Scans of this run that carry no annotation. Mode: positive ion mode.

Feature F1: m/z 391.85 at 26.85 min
112.67	35
148.85	783
162.87	28
166.59	389
180.56	30
259.49	28
260.34	360
278.60	999

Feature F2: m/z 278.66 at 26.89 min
148.74	999
165.40	201
166.50	657
194.67	307
196.49	69
199.09	99
204.68	42
237.49	237
278.62	133

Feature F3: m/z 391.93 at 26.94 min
112.63	52
148.86	974
162.84	29
166.59	575
180.62	24
257.74	22
258.90	40
260.26	539
277.81	53
278.63	999

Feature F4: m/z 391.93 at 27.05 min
112.56	52
148.85	814
163.01	36
166.61	413
180.56	35
258.69	36
260.30	473
277.76	34
278.62	999
279.73	30

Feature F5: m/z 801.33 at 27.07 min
443.67	375
783.39	100
800.93	999
801.70	35

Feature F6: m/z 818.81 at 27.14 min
428.54	219
624.35	811
727.15	999
728.53	551
738.46	143
739.31	81
771.65	390
788.28	181

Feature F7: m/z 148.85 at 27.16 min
84.53	81
104.15	70
116.54	933
120.63	21
130.53	19
134.48	392
148.83	999

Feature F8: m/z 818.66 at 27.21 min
490.77	531
607.05	219
673.92	550
704.48	128
706.08	226
778.36	119
786.15	375
800.47	174
801.44	368
816.01	999

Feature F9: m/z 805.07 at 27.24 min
236.97	34
300.75	59
412.95	999
413.94	985
420.56	47
609.51	46
624.28	148
739.68	27
758.62	27
805.21	79

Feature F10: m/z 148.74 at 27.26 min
73.67	26
87.74	38
101.62	21
116.44	645
129.81	14
134.35	359
148.83	999

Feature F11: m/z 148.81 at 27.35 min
72.54	21
92.76	38
106.70	49
116.47	659
120.12	16
134.24	250
148.87	999

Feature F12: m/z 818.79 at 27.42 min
327.61	346
407.52	150
622.62	265
626.68	157
637.24	191
772.19	211
786.33	162
801.68	397
804.56	367
819.11	999

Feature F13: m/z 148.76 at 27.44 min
72.69	45
101.77	29
116.44	999
120.05	64
129.93	141
133.73	120
134.40	142
148.72	736

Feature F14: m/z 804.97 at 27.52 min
412.96	999
413.88	902
507.41	36
609.59	32
623.22	49
625.61	23
805.11	113

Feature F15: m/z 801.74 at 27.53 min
267.20	769
427.93	999
443.53	123
446.35	419
697.73	374
706.53	101
721.07	103
725.79	505
738.91	271
792.38	322

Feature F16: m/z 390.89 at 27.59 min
112.43	40
148.86	999
162.92	38
166.65	562
180.55	56
259.51	26
260.38	222
278.59	779

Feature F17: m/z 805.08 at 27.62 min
341.01	49
412.97	838
414.03	999
415.17	44
424.37	75
608.86	39
609.60	91
714.77	31
729.91	57
754.88	32

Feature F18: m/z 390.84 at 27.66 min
112.55	57
148.84	999
162.84	32
166.07	41
166.71	390
180.70	31
260.33	172
278.60	791

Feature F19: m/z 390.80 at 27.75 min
112.49	30
148.87	999
162.80	24
166.60	537
180.71	30
259.91	103
260.52	129
278.64	775

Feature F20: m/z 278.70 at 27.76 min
112.42	242
148.80	493
166.55	999
180.52	222
190.40	53
198.17	344
204.29	29
264.56	456

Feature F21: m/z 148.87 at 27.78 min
72.75	109
115.91	57
116.54	764
129.71	75
133.76	33
134.48	103
146.84	15
148.73	999

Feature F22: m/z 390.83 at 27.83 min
112.63	27
148.85	999
162.66	23
166.66	568
180.64	35
258.20	43
259.38	29
260.37	183
277.95	33
278.65	663

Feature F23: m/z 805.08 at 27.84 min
300.79	33
412.27	119
412.96	940
413.92	999
561.76	42
805.05	85

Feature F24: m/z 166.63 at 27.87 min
119.71	230
134.73	27
148.78	999
149.74	21
152.64	60
166.75	57

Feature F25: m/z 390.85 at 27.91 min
112.58	36
148.84	999
166.67	479
180.59	23
260.33	178
277.68	37
278.63	746

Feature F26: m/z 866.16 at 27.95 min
334.49	65
474.95	647
475.94	212
490.73	86
491.71	188
492.40	213
506.06	483
506.88	224
507.71	82
866.12	999

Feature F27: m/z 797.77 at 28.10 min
419.17	655
598.94	999
683.25	381
711.91	102
755.77	242

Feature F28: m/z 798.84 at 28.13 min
330.73	381
577.89	500
671.84	558
686.75	444
737.21	357
749.38	780
754.43	944
774.14	835
780.86	531
784.82	999

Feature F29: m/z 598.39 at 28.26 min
298.29	80
354.55	101
355.34	68
361.94	119
417.54	79
418.18	197
485.68	178
498.21	56
541.70	999
579.98	72

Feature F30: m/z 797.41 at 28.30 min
317.76	80
504.89	123
519.72	134
579.91	97
598.62	337
602.17	999
737.54	149
778.40	93
780.55	141
797.60	233

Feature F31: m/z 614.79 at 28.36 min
256.19	234
378.60	216
418.60	219
426.39	243
434.13	188
456.94	247
502.06	348
557.92	999
568.86	833
575.05	189

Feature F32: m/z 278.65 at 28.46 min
127.61	176
148.77	999
162.94	185
166.64	756
204.47	426
222.16	330
255.67	195
258.86	160
260.95	229
263.46	292

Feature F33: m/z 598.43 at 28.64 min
298.44	79
299.26	66
354.51	92
355.33	67
410.91	259
418.06	70
485.54	250
541.65	999
578.93	63
579.93	60

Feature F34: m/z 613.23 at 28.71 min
306.06	249
321.25	309
360.75	398
386.65	213
417.75	251
498.79	403
500.84	339
556.74	354
574.93	589
613.25	999

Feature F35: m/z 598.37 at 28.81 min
243.00	67
298.80	100
354.34	100
355.14	146
410.68	197
411.52	89
485.28	106
486.01	81
541.73	999
580.00	75

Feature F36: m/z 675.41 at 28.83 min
303.45	107
409.85	209
478.24	133
479.71	999
480.32	222
489.18	156
589.11	160
618.62	238
620.93	145
675.39	514

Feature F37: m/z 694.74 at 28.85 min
378.15	294
466.58	999
482.68	344
490.43	220
500.05	202
520.41	281
583.17	587
642.57	429
685.95	806

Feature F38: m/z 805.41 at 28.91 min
301.83	112
412.99	999
414.00	818
415.00	753
525.49	249
528.11	125
570.43	95
629.33	114
794.76	104
805.32	366

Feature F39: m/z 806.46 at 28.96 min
412.99	201
414.04	999
414.96	698
416.07	216
492.05	214
563.08	118
675.59	174
688.52	124
694.07	109
806.19	179

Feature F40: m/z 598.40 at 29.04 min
242.78	70
298.56	89
299.24	98
354.34	84
355.04	230
410.41	143
411.20	197
418.21	88
541.73	999
598.25	122

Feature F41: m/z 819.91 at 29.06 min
488.23	698
540.74	437
623.67	414
685.10	393
707.95	999
720.43	293
739.06	547
776.96	927
781.78	717
802.16	525

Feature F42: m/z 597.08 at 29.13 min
186.40	107
242.42	155
298.51	306
353.98	147
354.60	488
410.21	319
466.72	178
484.93	422
541.01	999
578.95	420

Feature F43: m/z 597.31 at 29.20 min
298.38	500
354.40	734
361.69	167
410.45	444
466.70	273
484.89	460
541.01	999
541.61	271
578.92	626
580.02	188

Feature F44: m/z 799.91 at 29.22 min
604.89	999
617.16	96
742.92	429
765.52	487

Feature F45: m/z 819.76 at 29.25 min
268.96	339
420.90	349
433.90	368
563.41	553
606.10	999
689.89	992
731.48	765
782.80	426
817.40	591
819.46	693

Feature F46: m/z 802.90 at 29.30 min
447.90	999
476.26	420
523.07	503
607.04	441
633.20	208
716.52	411
770.40	670
786.23	725
802.53	40

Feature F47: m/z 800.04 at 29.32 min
296.68	833
543.45	364
604.22	473
604.82	428
627.35	618
755.21	103
775.86	999

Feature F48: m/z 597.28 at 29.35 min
298.30	431
353.72	176
354.68	538
410.37	370
466.83	439
484.79	366
485.44	225
541.15	999
578.88	732
579.90	191

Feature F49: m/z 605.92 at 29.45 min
410.19	70
418.37	58
493.24	295
549.30	999
550.32	62
595.03	69
596.00	23
606.20	32

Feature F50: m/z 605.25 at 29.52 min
410.12	76
418.30	64
425.60	76
437.01	42
492.97	459
493.57	67
549.08	999
549.71	144
594.95	245
605.13	242

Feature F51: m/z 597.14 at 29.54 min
242.64	176
298.43	267
353.85	237
354.61	488
410.21	222
417.47	121
466.63	195
484.99	392
541.11	999
578.94	651

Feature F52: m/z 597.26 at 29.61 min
242.52	206
298.53	370
353.82	111
354.56	400
410.69	341
466.73	330
484.26	135
485.17	368
541.13	999
578.83	596

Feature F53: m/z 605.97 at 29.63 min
362.60	37
410.13	61
418.70	28
425.47	41
493.22	269
494.09	31
549.33	999
550.13	83
595.02	61
596.00	23

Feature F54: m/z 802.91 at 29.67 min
262.97	360
350.56	999
545.74	163
609.18	243

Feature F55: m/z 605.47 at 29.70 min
362.51	28
369.82	25
410.15	59
418.50	51
425.58	75
493.15	387
549.21	999
594.92	142
595.96	31
605.26	277

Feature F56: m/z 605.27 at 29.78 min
354.02	41
362.32	52
410.03	87
418.44	74
425.80	53
436.91	32
493.11	361
549.14	999
594.96	150
605.14	198

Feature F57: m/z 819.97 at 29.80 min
385.02	174
563.85	716
623.31	456
624.06	999
674.00	254
689.00	260
706.93	226
727.08	174
769.98	167
820.36	525

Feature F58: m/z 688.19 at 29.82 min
267.22	119
381.39	72
483.46	999
492.89	672
504.03	219
509.08	70
518.68	137
568.13	95
627.09	255
645.80	188

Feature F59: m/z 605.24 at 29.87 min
362.36	50
409.97	83
410.69	28
418.60	56
425.50	40
437.03	39
493.08	544
549.14	999
594.92	244
605.06	244

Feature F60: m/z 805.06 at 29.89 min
413.10	999
414.06	949
431.62	42
590.73	41
615.43	48
772.76	31
790.35	99
803.43	222
805.19	174

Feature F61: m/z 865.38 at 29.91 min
474.84	396
489.46	90
490.23	115
491.21	231
492.39	211
506.25	92
589.95	94
764.93	150
777.87	90
865.11	999

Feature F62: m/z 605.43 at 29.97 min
306.62	21
362.40	33
410.02	85
418.22	36
425.59	44
493.16	412
549.22	999
594.92	133
595.86	35
605.17	313

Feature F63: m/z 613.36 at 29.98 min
265.16	263
300.70	494
361.76	536
417.55	999
494.16	512
502.23	302
516.62	287
575.00	433
576.61	453
613.40	392

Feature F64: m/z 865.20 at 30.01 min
334.64	63
348.54	138
474.90	999
488.29	79
489.77	101
491.67	484
506.39	143
736.24	80
765.11	90
865.18	730

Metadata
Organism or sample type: Pseudomonas aeruginosa
Acquired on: LCQ Advantage
Study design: Pseudomonas aeruginosa PA14 was grown with or without the bile acid taurolithocholic acid (TLCA) to see how it alters specialized metabolism. Extracts were separated into fractions A-G and analysed by tandem MS, with media-only and media plus TLCA controls.
Run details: treatment: untreated; strain: PA14
Title: Biofilm inhibitor taurolithocholic acid alters colony morphology, specialized metabolism, and virulence of Pseudomonas aeruginosa
Keywords: Bile acids, biofilms, taurolithocholic acid
